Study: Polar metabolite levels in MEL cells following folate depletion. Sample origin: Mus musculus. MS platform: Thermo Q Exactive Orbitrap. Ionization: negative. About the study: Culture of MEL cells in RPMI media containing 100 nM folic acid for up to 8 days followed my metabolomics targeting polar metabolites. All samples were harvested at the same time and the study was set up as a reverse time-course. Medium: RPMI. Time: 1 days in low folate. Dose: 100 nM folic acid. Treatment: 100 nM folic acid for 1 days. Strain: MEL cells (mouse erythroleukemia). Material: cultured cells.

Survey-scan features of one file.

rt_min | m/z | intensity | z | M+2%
9.91 | 315.082 | 1.1e6 | - | -
9.91 | 147.043 | 1.0e6 | - | -
9.91 | 152.012 | 7.5e5 | - | -
9.95 | 175.018 | 3.5e6 | - | -
9.95 | 168.028 | 2.3e6 | - | -
9.95 | 98.967 | 8.3e5 | - | -
9.95 | 175.038 | 6.2e5 | - | -
10.02 | 267.073 | 5.8e5 | - | -
10.06 | 132.031 | 2.0e7 | 1 | 1
10.06 | 137.041 | 2.2e6 | - | -
10.06 | 278.999 | 1.0e6 | - | -
10.06 | 330.045 | 5.5e5 | - | -
10.10 | 175.018 | 3.7e6 | - | -
10.10 | 375.039 | 3.3e6 | 1 | -
10.10 | 393.049 | 1.3e6 | - | -
10.10 | 253.003 | 6.6e5 | - | -
10.10 | 229.012 | 5.6e5 | - | -
10.10 | 171.007 | 5.6e5 | - | -
10.14 | 94.981 | 7.3e6 | - | -
10.14 | 426.024 | 6.0e6 | 1 | 4
10.18 | 513.089 | 7.6e5 | 1 | 6
10.18 | 346.057 | 6.9e5 | - | -
10.21 | 337.057 | 1.0e7 | 1 | 2
10.21 | 128.036 | 2.7e6 | - | -
10.25 | 385.064 | 3.6e6 | - | -
10.25 | 313.045 | 1.7e6 | 1 | -
10.29 | 606.076 | 1.3e7 | 1 | 5
10.29 | 302.534 | 4.5e6 | 2 | -
10.29 | 294.050 | 4.3e6 | 1 | -
10.29 | 613.144 | 1.3e6 | 1 | 6
10.29 | 391.034 | 1.3e6 | 1 | -
10.33 | 117.020 | 4.6e6 | 1 | -
10.33 | 99.009 | 8.3e5 | - | -
10.33 | 84.009 | 6.9e5 | - | -
10.37 | 345.024 | 4.4e6 | 1 | 2
10.37 | 168.991 | 4.2e6 | 1 | -
10.37 | 96.970 | 4.0e6 | - | -
10.37 | 361.019 | 1.9e6 | 1 | -
10.37 | 338.990 | 6.2e5 | - | -
10.40 | 258.039 | 2.6e6 | 1 | -
10.44 | 100.986 | 1.1e6 | - | -
10.48 | 145.015 | 2.1e6 | - | -
10.52 | 367.053 | 1.7e7 | 1 | -
10.52 | 209.031 | 3.0e6 | - | -
10.56 | 191.020 | 2.2e7 | 1 | 1
10.56 | 347.041 | 1.4e6 | 1 | -
10.56 | 239.017 | 8.8e5 | - | -
10.60 | 147.030 | 1.3e7 | 1 | 1
10.60 | 145.015 | 4.9e6 | 1 | -
10.60 | 87.009 | 2.0e6 | - | -
10.60 | 101.025 | 1.9e6 | 1 | -
10.60 | 247.031 | 7.2e5 | - | -
10.63 | 130.023 | 5.6e5 | - | -
10.67 | 229.012 | 1.3e6 | 1 | -
10.67 | 383.048 | 1.3e6 | 1 | -
10.67 | 401.059 | 7.3e5 | 1 | -
10.67 | 312.061 | 5.7e5 | - | -
10.71 | 96.970 | 5.0e6 | - | -
10.75 | 409.044 | 9.6e5 | 1 | -
10.75 | 407.029 | 5.5e5 | 1 | -
10.79 | 259.023 | 8.8e6 | 1 | 2
10.79 | 135.030 | 4.2e6 | - | -
10.79 | 103.004 | 5.7e5 | - | -
10.83 | 96.970 | 1.5e7 | - | -
10.83 | 194.947 | 2.0e6 | - | -
10.83 | 168.991 | 1.7e6 | - | -
10.83 | 89.025 | 1.4e6 | - | -
10.83 | 78.959 | 1.3e6 | - | -
10.83 | 357.001 | 8.5e5 | - | -
10.83 | 176.936 | 8.3e5 | - | -
10.86 | 333.060 | 3.4e6 | 1 | 3
10.90 | 133.015 | 1.3e8 | 1 | 1
10.90 | 275.022 | 5.4e6 | 1 | -
10.90 | 317.033 | 2.4e6 | 1 | -
10.90 | 274.026 | 1.3e6 | - | -
10.90 | 309.047 | 1.3e6 | 1 | -
10.90 | 349.023 | 1.1e6 | 1 | 6
10.90 | 333.028 | 1.1e6 | 1 | -
10.90 | 351.039 | 9.6e5 | 1 | -
10.94 | 115.004 | 9.8e6 | 1 | 1
10.94 | 133.020 | 9.5e5 | - | -
10.98 | 289.034 | 7.4e6 | 1 | 2
10.98 | 179.057 | 4.1e6 | 1 | -
10.98 | 133.019 | 6.8e5 | - | -
11.02 | 236.989 | 5.8e5 | - | -
11.10 | 527.959 | 1.8e7 | 1 | 15
11.10 | 263.476 | 1.7e7 | 2 | -
11.10 | 285.050 | 2.1e6 | 1 | -
11.10 | 264.474 | 2.0e6 | 2 | -
11.10 | 78.959 | 1.7e6 | - | -
11.10 | 90.972 | 1.4e6 | - | -
11.10 | 528.460 | 8.4e5 | 1 | -
11.10 | 252.491 | 8.1e5 | - | -
11.10 | 625.937 | 7.9e5 | 1 | 22
11.10 | 346.057 | 6.8e5 | 1 | -
11.10 | 545.970 | 6.2e5 | 1 | -
11.11 | 505.990 | 6.1e7 | 1 | 3
11.11 | 516.974 | 5.3e6 | 2 | -
11.13 | 426.024 | 1.1e7 | 1 | 2
11.13 | 543.936 | 1.7e6 | 1 | -
